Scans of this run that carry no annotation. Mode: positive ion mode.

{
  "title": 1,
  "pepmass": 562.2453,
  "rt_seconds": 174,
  "mz": [120.080, 127.087, 129.104, 136.074, 169.098, 175.087, 175.120, 186.125, 213.103, 240.138, 242.080, 247.107, 275.103, 489.276],
  "intensity": [35, 100, 41, 34, 27, 50, 44, 28, 30, 34, 29, 30, 30, 33]
}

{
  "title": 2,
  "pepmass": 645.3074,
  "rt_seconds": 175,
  "mz": [129.101, 136.075, 167.077, 187.069, 213.087, 215.139, 241.085, 243.108, 286.178, 332.145, 342.127, 343.130, 360.142, 413.168],
  "intensity": [23, 21, 21, 19, 35, 100, 23, 19, 18, 19, 79, 19, 29, 75]
}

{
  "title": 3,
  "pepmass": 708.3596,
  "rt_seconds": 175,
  "mz": [129.102, 213.086, 216.136, 231.095, 240.130, 241.081, 258.103, 284.118, 298.139, 313.185, 342.128, 360.136, 528.760, 585.806],
  "intensity": [100, 42, 22, 25, 24, 40, 22, 22, 28, 29, 67, 26, 25, 28]
}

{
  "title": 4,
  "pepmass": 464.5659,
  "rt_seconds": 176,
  "mz": [110.070, 120.080, 129.102, 136.076, 155.081, 217.119, 221.108, 226.084, 235.118, 244.085, 249.093, 424.144, 437.213, 454.236],
  "intensity": [100, 29, 53, 24, 26, 56, 26, 24, 35, 27, 25, 24, 25, 34]
}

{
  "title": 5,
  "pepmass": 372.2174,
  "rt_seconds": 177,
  "mz": [102.056, 110.072, 119.048, 120.083, 128.108, 129.102, 136.074, 147.113, 173.128, 174.132, 186.123, 201.121, 229.154, 297.150],
  "intensity": [12, 11, 11, 17, 11, 100, 12, 11, 98, 11, 23, 12, 68, 12]
}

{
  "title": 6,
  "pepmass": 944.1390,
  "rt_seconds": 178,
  "mz": [183.148, 203.101, 313.181, 315.169, 491.211, 528.805, 544.280, 585.813, 586.314, 742.408, 831.412, 903.471, 939.171, 944.144],
  "intensity": [14, 12, 12, 16, 12, 12, 18, 20, 12, 15, 14, 14, 12, 100]
}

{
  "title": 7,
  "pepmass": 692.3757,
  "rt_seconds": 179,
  "mz": [130.048, 141.102, 169.097, 213.086, 240.133, 241.081, 259.093, 311.170, 342.129, 343.130, 360.138, 408.226, 413.166, 471.330],
  "intensity": [25, 35, 73, 26, 100, 34, 26, 23, 97, 20, 24, 32, 62, 20]
}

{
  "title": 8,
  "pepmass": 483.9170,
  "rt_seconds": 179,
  "mz": [102.054, 129.102, 186.121, 187.108, 217.082, 234.145, 272.086, 283.138, 290.098, 302.134, 333.211, 370.164, 396.225, 414.231],
  "intensity": [34, 100, 21, 31, 23, 57, 19, 22, 34, 20, 24, 21, 33, 20]
}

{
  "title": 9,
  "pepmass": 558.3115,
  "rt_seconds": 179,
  "mz": [102.054, 129.102, 141.102, 169.099, 169.132, 197.130, 203.100, 213.085, 240.132, 241.077, 258.144, 342.127, 408.233, 413.165],
  "intensity": [45, 37, 30, 70, 33, 26, 27, 27, 100, 28, 36, 33, 27, 25]
}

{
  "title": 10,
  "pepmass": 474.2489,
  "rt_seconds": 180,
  "mz": [110.070, 120.080, 129.101, 145.060, 147.110, 155.081, 169.095, 186.085, 219.114, 226.116, 246.182, 333.153, 373.711, 431.255],
  "intensity": [33, 38, 48, 100, 31, 44, 38, 48, 38, 38, 37, 62, 60, 51]
}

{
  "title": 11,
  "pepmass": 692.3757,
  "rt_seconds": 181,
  "mz": [129.101, 130.049, 141.103, 169.097, 213.082, 240.134, 241.082, 259.093, 311.173, 342.129, 343.138, 360.141, 413.166, 479.259],
  "intensity": [29, 18, 29, 62, 20, 70, 36, 18, 19, 100, 22, 24, 49, 22]
}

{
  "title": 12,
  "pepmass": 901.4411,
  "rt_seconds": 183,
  "mz": [129.101, 203.100, 230.114, 231.098, 313.188, 370.123, 416.195, 499.254, 589.242, 656.356, 831.382, 834.394, 866.419, 901.440],
  "intensity": [33, 20, 16, 31, 24, 15, 22, 17, 19, 19, 18, 15, 17, 100]
}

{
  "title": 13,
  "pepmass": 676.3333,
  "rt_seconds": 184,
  "mz": [106.050, 129.102, 140.070, 203.101, 212.102, 216.133, 217.082, 230.113, 231.097, 240.132, 313.186, 456.211, 464.719, 507.263],
  "intensity": [33, 79, 33, 100, 29, 29, 31, 32, 87, 38, 29, 32, 27, 32]
}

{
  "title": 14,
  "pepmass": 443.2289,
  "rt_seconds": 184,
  "mz": [110.071, 120.080, 129.103, 136.075, 158.091, 167.086, 171.113, 175.118, 185.091, 197.102, 288.201, 312.126, 381.150, 416.292],
  "intensity": [100, 13, 88, 17, 20, 13, 18, 32, 37, 27, 15, 15, 19, 14]
}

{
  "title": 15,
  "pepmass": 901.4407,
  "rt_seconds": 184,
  "mz": [102.053, 203.101, 231.096, 295.174, 313.187, 314.135, 413.175, 416.189, 543.273, 718.335, 824.412, 830.909, 831.382, 901.440],
  "intensity": [20, 52, 64, 23, 22, 21, 19, 21, 22, 22, 20, 32, 56, 100]
}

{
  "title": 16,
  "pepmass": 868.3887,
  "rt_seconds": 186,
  "mz": [185.092, 186.093, 189.124, 213.086, 227.101, 283.176, 308.157, 326.171, 454.230, 600.228, 726.336, 843.413, 844.395, 868.394],
  "intensity": [65, 30, 34, 100, 36, 37, 33, 87, 47, 40, 34, 38, 40, 52]
}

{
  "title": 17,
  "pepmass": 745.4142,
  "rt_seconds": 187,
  "mz": [110.075, 129.101, 147.075, 201.121, 213.084, 248.119, 253.164, 254.170, 382.207, 387.143, 617.366, 622.024, 685.306, 745.413],
  "intensity": [9, 11, 9, 8, 9, 11, 20, 12, 9, 9, 16, 9, 8, 100]
}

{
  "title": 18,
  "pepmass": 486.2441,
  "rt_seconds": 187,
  "mz": [110.071, 111.059, 120.080, 129.102, 157.096, 173.125, 175.119, 185.093, 199.068, 217.075, 225.097, 242.181, 407.213, 411.195],
  "intensity": [100, 38, 45, 75, 39, 39, 32, 53, 53, 36, 40, 41, 31, 38]
}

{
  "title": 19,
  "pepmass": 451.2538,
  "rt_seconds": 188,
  "mz": [110.071, 120.081, 129.102, 136.075, 143.116, 171.112, 183.111, 185.130, 187.143, 189.102, 201.122, 208.114, 244.166, 284.120],
  "intensity": [34, 56, 100, 43, 50, 33, 38, 27, 28, 28, 36, 26, 44, 30]
}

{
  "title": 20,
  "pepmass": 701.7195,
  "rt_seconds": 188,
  "mz": [129.101, 141.101, 169.096, 195.075, 213.086, 240.132, 241.079, 259.091, 342.128, 343.129, 360.141, 408.222, 413.164, 479.260],
  "intensity": [19, 24, 86, 17, 35, 80, 37, 25, 100, 16, 30, 24, 33, 16]
}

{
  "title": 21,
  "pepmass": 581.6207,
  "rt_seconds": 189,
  "mz": [110.071, 126.055, 129.102, 143.119, 171.077, 173.129, 175.119, 201.082, 252.097, 270.105, 288.203, 398.169, 578.805, 579.306],
  "intensity": [73, 46, 97, 50, 50, 71, 100, 49, 48, 66, 43, 43, 42, 45]
}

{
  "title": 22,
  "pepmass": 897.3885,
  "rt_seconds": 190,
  "mz": [205.118, 213.086, 231.101, 284.123, 315.130, 326.170, 413.167, 528.197, 616.297, 727.289, 829.366, 829.686, 879.881, 880.387],
  "intensity": [100, 49, 40, 64, 42, 45, 51, 62, 45, 42, 43, 58, 63, 44]
}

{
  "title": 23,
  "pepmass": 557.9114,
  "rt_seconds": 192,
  "mz": [110.072, 129.065, 129.102, 147.075, 147.112, 157.060, 175.071, 201.119, 217.081, 226.078, 244.091, 252.105, 255.156, 348.124],
  "intensity": [70, 53, 42, 67, 36, 100, 69, 28, 38, 36, 49, 29, 28, 31]
}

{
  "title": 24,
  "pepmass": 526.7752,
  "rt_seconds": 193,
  "mz": [102.053, 126.088, 129.064, 129.103, 156.074, 157.057, 173.128, 187.144, 199.107, 241.078, 294.176, 311.159, 328.155, 351.160],
  "intensity": [40, 40, 53, 100, 40, 35, 55, 61, 44, 51, 47, 34, 40, 35]
}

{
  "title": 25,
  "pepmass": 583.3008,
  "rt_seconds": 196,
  "mz": [110.070, 129.101, 147.073, 155.082, 205.097, 215.136, 227.099, 298.138, 354.226, 444.205, 459.760, 460.260, 474.765, 484.285],
  "intensity": [100, 70, 42, 53, 28, 33, 52, 39, 28, 49, 44, 36, 28, 43]
}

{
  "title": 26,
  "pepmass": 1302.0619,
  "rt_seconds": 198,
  "mz": [213.084, 299.169, 326.172, 454.223, 459.177, 528.198, 568.268, 844.364, 845.363, 846.368, 972.401, 1143.508, 1243.532, 1302.074],
  "intensity": [19, 19, 30, 28, 22, 35, 32, 97, 43, 21, 19, 21, 33, 100]
}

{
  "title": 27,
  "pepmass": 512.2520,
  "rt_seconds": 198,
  "mz": [110.071, 120.080, 129.100, 136.075, 143.116, 147.113, 171.112, 173.130, 175.116, 187.144, 224.113, 226.117, 244.130, 326.181],
  "intensity": [90, 55, 100, 51, 75, 48, 40, 40, 54, 88, 48, 56, 48, 43]
}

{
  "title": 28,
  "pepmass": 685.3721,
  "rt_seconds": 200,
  "mz": [110.071, 200.101, 217.123, 228.136, 243.107, 289.184, 314.147, 356.191, 414.194, 425.176, 447.261, 538.259, 622.029, 624.029],
  "intensity": [28, 70, 30, 53, 37, 29, 30, 34, 31, 36, 30, 28, 100, 29]
}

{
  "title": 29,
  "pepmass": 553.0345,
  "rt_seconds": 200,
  "mz": [102.054, 129.102, 143.117, 159.076, 171.110, 187.070, 189.087, 215.100, 217.081, 227.065, 275.206, 286.102, 288.114, 316.109],
  "intensity": [54, 100, 50, 98, 36, 62, 81, 46, 69, 92, 41, 44, 45, 52]
}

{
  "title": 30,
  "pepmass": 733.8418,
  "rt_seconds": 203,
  "mz": [129.103, 171.112, 186.125, 227.066, 244.129, 245.077, 258.109, 284.099, 288.118, 316.111, 349.209, 354.163, 387.148, 388.146],
  "intensity": [17, 20, 18, 50, 21, 30, 17, 17, 32, 100, 21, 19, 72, 26]
}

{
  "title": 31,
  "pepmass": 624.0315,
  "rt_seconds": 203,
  "mz": [477.987, 540.005, 558.014, 622.029],
  "intensity": [5, 12, 4, 100]
}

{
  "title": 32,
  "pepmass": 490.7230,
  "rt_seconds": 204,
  "mz": [110.072, 120.080, 129.101, 130.059, 136.074, 141.104, 147.075, 175.116, 181.058, 186.087, 201.122, 213.087, 235.112, 265.082],
  "intensity": [60, 89, 100, 41, 85, 41, 64, 45, 47, 37, 42, 40, 36, 87]
}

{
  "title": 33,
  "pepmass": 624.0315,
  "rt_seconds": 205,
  "mz": [477.988, 540.005, 622.028],
  "intensity": [4, 10, 100]
}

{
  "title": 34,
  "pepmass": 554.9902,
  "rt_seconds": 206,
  "mz": [102.054, 104.051, 110.070, 129.102, 147.074, 157.060, 167.084, 171.074, 175.070, 175.117, 189.087, 231.095, 241.080, 328.112],
  "intensity": [75, 49, 100, 81, 65, 58, 62, 55, 54, 58, 61, 61, 90, 67]
}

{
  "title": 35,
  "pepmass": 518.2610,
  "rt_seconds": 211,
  "mz": [107.048, 110.071, 116.069, 129.103, 136.077, 159.087, 173.090, 175.119, 201.120, 215.137, 229.115, 233.093, 356.148, 516.309],
  "intensity": [34, 84, 39, 58, 100, 53, 38, 60, 35, 91, 32, 54, 42, 52]
}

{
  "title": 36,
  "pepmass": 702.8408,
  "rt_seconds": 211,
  "mz": [110.071, 120.082, 129.102, 136.076, 159.078, 169.057, 185.088, 187.106, 188.110, 208.111, 226.115, 279.134, 419.156, 644.011],
  "intensity": [27, 35, 35, 29, 26, 35, 29, 100, 56, 27, 32, 30, 27, 34]
}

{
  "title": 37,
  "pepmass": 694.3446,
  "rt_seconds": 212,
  "mz": [129.102, 187.071, 217.077, 227.065, 240.102, 240.130, 245.074, 258.144, 276.152, 286.104, 288.115, 316.113, 317.117, 387.152],
  "intensity": [34, 25, 35, 77, 19, 19, 36, 33, 40, 23, 30, 100, 30, 52]
}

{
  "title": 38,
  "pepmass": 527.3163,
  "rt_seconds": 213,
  "mz": [110.073, 129.102, 159.091, 173.130, 183.113, 185.130, 187.106, 197.127, 199.110, 200.138, 226.119, 228.134, 244.132, 298.177],
  "intensity": [22, 40, 38, 29, 38, 24, 37, 22, 30, 100, 46, 55, 28, 22]
}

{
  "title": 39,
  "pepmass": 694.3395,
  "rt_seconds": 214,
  "mz": [102.053, 110.072, 129.104, 155.081, 156.076, 186.090, 199.068, 203.099, 227.067, 228.137, 288.120, 316.114, 357.144, 387.148],
  "intensity": [36, 35, 33, 28, 84, 27, 36, 30, 53, 28, 34, 100, 40, 29]
}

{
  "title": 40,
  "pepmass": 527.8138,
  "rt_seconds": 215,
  "mz": [110.072, 120.080, 129.102, 136.075, 141.098, 155.082, 159.087, 183.114, 187.104, 199.105, 200.138, 226.121, 228.132, 245.089],
  "intensity": [50, 28, 40, 42, 29, 27, 29, 29, 40, 30, 100, 25, 90, 25]
}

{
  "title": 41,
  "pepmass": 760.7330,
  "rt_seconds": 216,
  "mz": [129.101, 130.088, 187.105, 201.083, 213.085, 215.137, 226.116, 240.134, 244.130, 314.171, 332.126, 755.067, 755.419, 760.740],
  "intensity": [100, 16, 19, 19, 26, 28, 21, 17, 33, 15, 15, 18, 15, 69]
}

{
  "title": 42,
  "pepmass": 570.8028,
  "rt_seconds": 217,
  "mz": [102.054, 104.052, 120.082, 129.102, 130.104, 209.091, 213.088, 215.136, 216.132, 226.118, 240.133, 244.129, 275.208, 344.128],
  "intensity": [8, 8, 7, 100, 10, 10, 17, 11, 10, 22, 12, 14, 11, 10]
}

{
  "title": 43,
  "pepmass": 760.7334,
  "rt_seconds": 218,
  "mz": [129.101, 130.106, 213.085, 226.121, 226.155, 240.136, 244.130, 258.107, 331.158, 337.144, 344.122, 490.237, 758.341, 760.740],
  "intensity": [100, 24, 20, 39, 21, 24, 29, 18, 20, 16, 20, 15, 18, 45]
}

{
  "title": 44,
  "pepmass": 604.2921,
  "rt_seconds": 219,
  "mz": [129.101, 147.113, 157.133, 158.136, 185.128, 185.165, 213.084, 219.134, 230.075, 250.119, 284.196, 438.185, 525.216, 582.245],
  "intensity": [26, 18, 73, 14, 100, 30, 16, 15, 15, 18, 28, 33, 20, 16]
}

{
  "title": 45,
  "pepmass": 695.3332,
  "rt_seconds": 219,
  "mz": [136.076, 147.076, 157.061, 173.128, 175.068, 199.068, 199.107, 201.125, 217.078, 227.101, 316.112, 359.153, 543.781, 544.284],
  "intensity": [52, 42, 42, 50, 36, 41, 48, 36, 46, 100, 36, 69, 74, 61]
}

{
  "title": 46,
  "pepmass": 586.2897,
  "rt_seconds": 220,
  "mz": [110.070, 129.102, 185.090, 213.086, 226.113, 243.175, 260.196, 338.132, 411.215, 500.198, 528.775, 529.284, 558.010, 586.291],
  "intensity": [43, 100, 69, 19, 20, 26, 24, 21, 24, 21, 26, 21, 43, 46]
}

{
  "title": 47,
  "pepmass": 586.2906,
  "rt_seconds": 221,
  "mz": [110.070, 129.101, 136.075, 162.106, 167.082, 185.090, 201.087, 213.088, 231.098, 260.198, 269.108, 328.110, 529.275, 558.015],
  "intensity": [44, 100, 25, 24, 33, 40, 20, 29, 22, 39, 23, 20, 22, 38]
}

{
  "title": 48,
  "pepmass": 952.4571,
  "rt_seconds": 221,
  "mz": [233.169, 261.157, 345.136, 389.214, 431.222, 457.151, 474.184, 605.294, 692.294, 716.338, 734.323, 835.386, 934.455, 952.459],
  "intensity": [28, 35, 31, 53, 23, 25, 33, 29, 23, 22, 56, 25, 25, 100]
}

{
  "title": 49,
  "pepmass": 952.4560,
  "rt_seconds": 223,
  "mz": [101.071, 120.081, 129.100, 227.107, 233.160, 389.214, 448.164, 458.232, 476.253, 622.016, 734.341, 817.381, 950.477, 952.463],
  "intensity": [25, 48, 34, 24, 65, 54, 27, 24, 42, 34, 36, 38, 25, 100]
}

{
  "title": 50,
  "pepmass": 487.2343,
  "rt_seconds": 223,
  "mz": [120.081, 129.100, 131.083, 136.075, 157.097, 173.093, 183.149, 198.092, 201.090, 226.118, 227.104, 229.116, 261.123, 384.226],
  "intensity": [53, 100, 48, 39, 37, 37, 54, 39, 40, 49, 35, 37, 37, 35]
}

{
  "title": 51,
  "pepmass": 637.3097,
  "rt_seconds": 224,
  "mz": [120.080, 129.102, 147.112, 185.091, 187.104, 199.107, 213.087, 215.137, 226.117, 244.128, 277.115, 344.127, 585.253, 637.314],
  "intensity": [27, 100, 30, 36, 26, 27, 42, 33, 44, 58, 26, 25, 25, 25]
}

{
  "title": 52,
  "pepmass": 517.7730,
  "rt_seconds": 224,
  "mz": [102.053, 110.071, 120.083, 127.086, 129.103, 155.081, 159.090, 188.069, 203.113, 226.155, 229.133, 254.149, 269.159, 294.152],
  "intensity": [19, 37, 20, 43, 33, 100, 24, 20, 15, 18, 18, 24, 16, 18]
}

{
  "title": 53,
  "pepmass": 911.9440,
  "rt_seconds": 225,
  "mz": [136.080, 147.073, 157.097, 227.063, 258.103, 260.192, 288.114, 316.111, 317.111, 387.149, 388.150, 486.220, 487.222, 911.947],
  "intensity": [15, 16, 20, 22, 16, 27, 21, 77, 15, 100, 27, 19, 15, 51]
}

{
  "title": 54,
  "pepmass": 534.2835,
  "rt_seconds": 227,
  "mz": [110.070, 120.080, 129.101, 136.078, 141.101, 159.074, 173.127, 201.122, 207.113, 226.119, 227.098, 244.130, 388.284, 454.270],
  "intensity": [33, 47, 100, 35, 30, 36, 38, 45, 43, 68, 36, 42, 27, 31]
}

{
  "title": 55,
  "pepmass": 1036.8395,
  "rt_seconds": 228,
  "mz": [159.079, 201.086, 201.124, 227.062, 244.088, 288.119, 316.114, 317.117, 387.148, 388.147, 486.218, 858.347, 949.501, 1036.847],
  "intensity": [12, 11, 17, 38, 15, 14, 100, 18, 39, 20, 12, 11, 12, 29]
}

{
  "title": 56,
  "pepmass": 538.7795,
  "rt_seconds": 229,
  "mz": [102.055, 104.053, 129.102, 143.117, 147.112, 201.084, 209.091, 213.086, 215.137, 216.134, 226.118, 240.133, 244.129, 260.196],
  "intensity": [10, 10, 100, 9, 15, 11, 9, 21, 19, 11, 22, 22, 21, 11]
}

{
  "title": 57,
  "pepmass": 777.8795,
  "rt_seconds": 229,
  "mz": [129.101, 133.061, 143.117, 171.113, 187.070, 189.085, 215.099, 217.078, 227.065, 245.076, 286.099, 288.119, 316.112, 387.148],
  "intensity": [21, 28, 16, 15, 15, 23, 14, 17, 100, 54, 15, 30, 79, 45]
}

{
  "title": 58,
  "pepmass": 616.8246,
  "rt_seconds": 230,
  "mz": [120.079, 129.102, 173.126, 185.164, 216.136, 217.078, 240.138, 245.078, 262.151, 312.118, 344.136, 375.232, 540.010, 616.823],
  "intensity": [68, 95, 83, 50, 68, 100, 60, 65, 49, 97, 49, 46, 67, 87]
}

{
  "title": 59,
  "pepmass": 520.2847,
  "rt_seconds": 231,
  "mz": [110.071, 115.084, 120.080, 129.063, 129.102, 143.118, 195.111, 226.118, 237.135, 247.128, 254.160, 436.302, 493.248, 497.280],
  "intensity": [38, 33, 40, 54, 100, 38, 37, 38, 50, 38, 76, 38, 38, 35]
}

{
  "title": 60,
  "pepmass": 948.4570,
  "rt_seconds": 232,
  "mz": [129.101, 143.115, 187.105, 227.066, 245.076, 258.107, 286.105, 288.117, 301.151, 316.113, 317.113, 387.150, 388.154, 948.457],
  "intensity": [11, 13, 10, 47, 26, 11, 10, 22, 23, 100, 16, 62, 25, 15]
}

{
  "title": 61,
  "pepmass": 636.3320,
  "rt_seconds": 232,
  "mz": [129.102, 171.111, 202.081, 214.118, 259.103, 273.156, 301.148, 330.176, 340.155, 344.191, 358.170, 443.256, 453.242, 636.331],
  "intensity": [56, 53, 53, 60, 100, 60, 61, 82, 49, 57, 93, 82, 62, 99]
}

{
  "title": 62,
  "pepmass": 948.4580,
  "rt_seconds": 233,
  "mz": [187.070, 215.106, 217.078, 227.064, 245.075, 288.118, 301.149, 316.113, 317.119, 387.150, 388.151, 486.216, 520.179, 948.467],
  "intensity": [9, 10, 10, 55, 32, 21, 21, 100, 16, 78, 14, 11, 11, 9]
}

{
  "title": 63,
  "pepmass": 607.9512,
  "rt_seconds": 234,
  "mz": [120.081, 129.101, 136.075, 141.104, 155.080, 159.078, 166.064, 183.150, 185.093, 199.105, 227.095, 244.158, 285.121, 496.215],
  "intensity": [100, 32, 43, 36, 32, 37, 33, 43, 35, 36, 34, 36, 31, 37]
}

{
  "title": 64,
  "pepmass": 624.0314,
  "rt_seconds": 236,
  "mz": [477.988, 540.005, 622.029],
  "intensity": [4, 11, 100]
}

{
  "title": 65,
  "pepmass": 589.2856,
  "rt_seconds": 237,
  "mz": [120.082, 129.101, 131.077, 136.077, 159.082, 169.133, 170.048, 185.089, 209.091, 214.117, 226.118, 229.148, 235.112, 244.128],
  "intensity": [30, 100, 22, 24, 20, 22, 19, 22, 23, 21, 80, 21, 25, 31]
}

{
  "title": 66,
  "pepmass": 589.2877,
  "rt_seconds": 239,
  "mz": [110.072, 129.102, 136.079, 141.102, 156.073, 167.081, 169.136, 175.115, 201.122, 209.088, 213.085, 228.136, 244.135, 573.279],
  "intensity": [44, 100, 36, 39, 36, 33, 37, 31, 31, 31, 31, 31, 34, 34]
}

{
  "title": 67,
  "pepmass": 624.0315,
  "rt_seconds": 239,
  "mz": [477.988, 540.005, 622.029],
  "intensity": [5, 12, 100]
}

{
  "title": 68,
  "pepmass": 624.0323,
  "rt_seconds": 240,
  "mz": [477.989, 540.006, 622.028],
  "intensity": [5, 10, 100]
}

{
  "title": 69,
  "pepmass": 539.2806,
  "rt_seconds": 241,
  "mz": [120.080, 129.102, 136.079, 173.128, 183.148, 197.164, 199.103, 207.120, 211.147, 213.082, 215.138, 226.122, 242.153, 243.135],
  "intensity": [66, 96, 46, 47, 38, 42, 40, 55, 50, 47, 100, 43, 52, 39]
}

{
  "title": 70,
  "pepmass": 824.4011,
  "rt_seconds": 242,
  "mz": [129.102, 157.058, 199.106, 227.104, 286.101, 326.168, 578.289, 578.789, 584.276, 629.265, 672.347, 672.855, 772.381, 824.403],
  "intensity": [41, 39, 56, 100, 54, 53, 41, 33, 41, 35, 70, 91, 46, 66]
}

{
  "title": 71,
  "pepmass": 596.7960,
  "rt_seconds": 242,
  "mz": [120.081, 129.101, 136.074, 141.100, 169.097, 174.056, 183.150, 200.137, 213.084, 215.138, 371.229, 452.754, 453.759, 596.796],
  "intensity": [100, 51, 45, 55, 90, 53, 38, 43, 38, 41, 52, 52, 37, 91]
}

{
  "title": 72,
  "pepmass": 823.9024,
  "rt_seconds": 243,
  "mz": [102.055, 157.061, 175.071, 199.108, 227.102, 286.102, 304.112, 326.168, 578.289, 616.294, 629.273, 672.351, 672.851, 772.394],
  "intensity": [19, 29, 17, 39, 100, 41, 15, 41, 26, 18, 16, 64, 47, 37]
}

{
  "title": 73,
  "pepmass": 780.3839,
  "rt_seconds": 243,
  "mz": [189.086, 199.108, 200.110, 200.133, 217.081, 227.100, 326.167, 542.244, 578.283, 634.849, 672.349, 672.846, 673.352, 773.392],
  "intensity": [68, 45, 28, 31, 66, 100, 48, 32, 33, 29, 71, 37, 37, 30]
}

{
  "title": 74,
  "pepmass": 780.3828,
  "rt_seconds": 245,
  "mz": [126.052, 129.105, 136.074, 173.127, 187.103, 217.083, 227.102, 241.084, 326.168, 523.237, 532.278, 578.285, 634.818, 672.345],
  "intensity": [38, 58, 31, 45, 30, 32, 100, 32, 38, 36, 30, 41, 31, 52]
}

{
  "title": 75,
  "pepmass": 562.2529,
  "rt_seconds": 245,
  "mz": [102.053, 120.080, 127.084, 129.103, 147.076, 157.059, 169.133, 171.117, 173.090, 187.107, 227.102, 229.150, 456.201, 485.252],
  "intensity": [44, 78, 49, 100, 56, 40, 52, 39, 42, 40, 41, 40, 42, 39]
}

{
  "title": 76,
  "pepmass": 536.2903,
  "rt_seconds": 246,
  "mz": [104.053, 110.069, 115.085, 120.081, 129.101, 136.073, 143.080, 143.117, 171.111, 175.119, 183.111, 197.130, 199.111, 243.131],
  "intensity": [22, 30, 28, 43, 100, 29, 24, 31, 34, 28, 23, 32, 23, 22]
}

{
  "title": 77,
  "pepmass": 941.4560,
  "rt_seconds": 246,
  "mz": [136.076, 183.148, 211.145, 293.109, 342.129, 374.211, 503.247, 531.211, 574.313, 703.368, 741.345, 742.349, 743.357, 941.460],
  "intensity": [19, 30, 51, 12, 25, 27, 43, 24, 12, 15, 100, 44, 13, 34]
}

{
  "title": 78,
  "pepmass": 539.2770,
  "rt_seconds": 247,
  "mz": [110.071, 129.102, 136.074, 157.133, 174.060, 185.124, 186.124, 201.121, 215.135, 235.106, 247.108, 283.173, 512.240, 530.252],
  "intensity": [27, 100, 27, 28, 32, 25, 40, 24, 31, 34, 40, 54, 31, 33]
}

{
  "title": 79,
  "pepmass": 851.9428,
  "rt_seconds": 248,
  "mz": [129.102, 182.084, 187.106, 244.129, 245.078, 249.117, 279.133, 280.138, 353.166, 390.157, 408.176, 409.182, 570.307, 826.485],
  "intensity": [11, 17, 26, 12, 14, 12, 100, 20, 13, 14, 14, 12, 14, 11]
}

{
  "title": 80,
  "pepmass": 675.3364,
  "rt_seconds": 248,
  "mz": [129.102, 136.075, 169.097, 171.115, 185.092, 213.085, 216.132, 226.118, 244.123, 255.062, 258.145, 344.129, 384.187, 675.335],
  "intensity": [100, 40, 27, 33, 44, 34, 28, 41, 32, 31, 29, 28, 29, 61]
}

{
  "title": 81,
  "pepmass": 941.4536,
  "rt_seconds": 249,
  "mz": [129.104, 173.130, 183.150, 211.144, 239.108, 342.135, 374.206, 503.246, 531.202, 560.261, 741.340, 742.340, 743.351, 941.452],
  "intensity": [29, 31, 39, 56, 22, 26, 41, 62, 43, 23, 100, 50, 24, 41]
}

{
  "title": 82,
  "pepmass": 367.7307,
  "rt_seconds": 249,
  "mz": [110.071, 157.133, 166.058, 170.097, 175.116, 181.107, 207.124, 209.101, 219.087, 235.118, 237.097, 256.100, 285.073, 306.156],
  "intensity": [28, 52, 31, 15, 23, 40, 17, 40, 16, 100, 15, 17, 19, 30]
}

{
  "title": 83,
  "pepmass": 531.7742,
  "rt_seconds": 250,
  "mz": [110.072, 129.102, 139.085, 155.082, 183.149, 201.122, 226.115, 229.154, 235.114, 277.116, 285.076, 286.077, 286.115, 498.263],
  "intensity": [31, 72, 15, 24, 19, 20, 20, 22, 16, 20, 100, 25, 17, 20]
}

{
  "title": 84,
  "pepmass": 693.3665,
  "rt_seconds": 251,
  "mz": [129.104, 136.077, 157.132, 159.077, 171.072, 197.125, 215.143, 243.126, 247.111, 272.163, 314.174, 355.195, 385.243, 691.374],
  "intensity": [42, 62, 32, 28, 29, 45, 28, 34, 100, 75, 29, 35, 30, 30]
}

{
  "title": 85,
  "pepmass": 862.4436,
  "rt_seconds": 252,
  "mz": [175.120, 189.088, 212.097, 213.086, 226.081, 261.092, 281.118, 357.173, 413.182, 456.249, 605.304, 622.018, 765.281, 862.445],
  "intensity": [20, 19, 15, 17, 19, 16, 16, 29, 17, 15, 15, 24, 15, 100]
}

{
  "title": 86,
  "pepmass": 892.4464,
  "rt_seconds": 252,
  "mz": [101.070, 129.101, 186.081, 200.141, 217.085, 229.112, 244.091, 301.149, 341.181, 582.264, 619.283, 683.357, 890.411, 892.444],
  "intensity": [24, 30, 25, 25, 23, 25, 27, 25, 25, 26, 25, 26, 26, 100]
}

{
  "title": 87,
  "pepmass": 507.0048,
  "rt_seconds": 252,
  "mz": [110.071, 120.079, 129.066, 129.103, 136.078, 156.072, 195.086, 197.128, 199.104, 209.097, 215.137, 229.155, 327.161, 395.197],
  "intensity": [34, 46, 20, 100, 47, 30, 28, 26, 28, 24, 31, 25, 22, 23]
}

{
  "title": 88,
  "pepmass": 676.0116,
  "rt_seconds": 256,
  "mz": [110.072, 120.080, 129.101, 136.076, 183.150, 213.087, 223.152, 233.147, 251.151, 270.105, 326.170, 397.209, 529.234, 634.803],
  "intensity": [100, 60, 59, 52, 43, 37, 56, 60, 60, 40, 46, 37, 83, 39]
}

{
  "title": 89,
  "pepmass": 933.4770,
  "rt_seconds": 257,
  "mz": [102.055, 110.072, 120.078, 187.108, 199.108, 216.101, 227.103, 257.126, 299.171, 302.149, 356.131, 484.221, 515.164, 933.476],
  "intensity": [6, 6, 11, 6, 9, 7, 9, 7, 6, 6, 6, 7, 6, 100]
}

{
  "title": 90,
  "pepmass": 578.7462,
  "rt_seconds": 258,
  "mz": [110.070, 116.068, 120.081, 129.102, 130.064, 136.075, 159.090, 159.112, 175.071, 183.151, 187.106, 197.125, 304.122, 331.128],
  "intensity": [31, 25, 100, 30, 26, 21, 32, 75, 28, 23, 34, 25, 22, 23]
}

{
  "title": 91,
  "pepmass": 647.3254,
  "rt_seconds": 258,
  "mz": [110.068, 129.104, 136.074, 143.121, 153.100, 187.145, 201.121, 229.118, 230.121, 340.188, 358.160, 394.211, 489.249, 521.241],
  "intensity": [42, 100, 68, 41, 43, 49, 61, 53, 44, 54, 38, 44, 43, 47]
}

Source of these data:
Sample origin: Mus musculus
MS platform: maXis
Preparation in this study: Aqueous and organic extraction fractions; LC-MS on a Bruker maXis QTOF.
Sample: extract: aqueous
Project: Mouse dataset
Keywords: Mouse
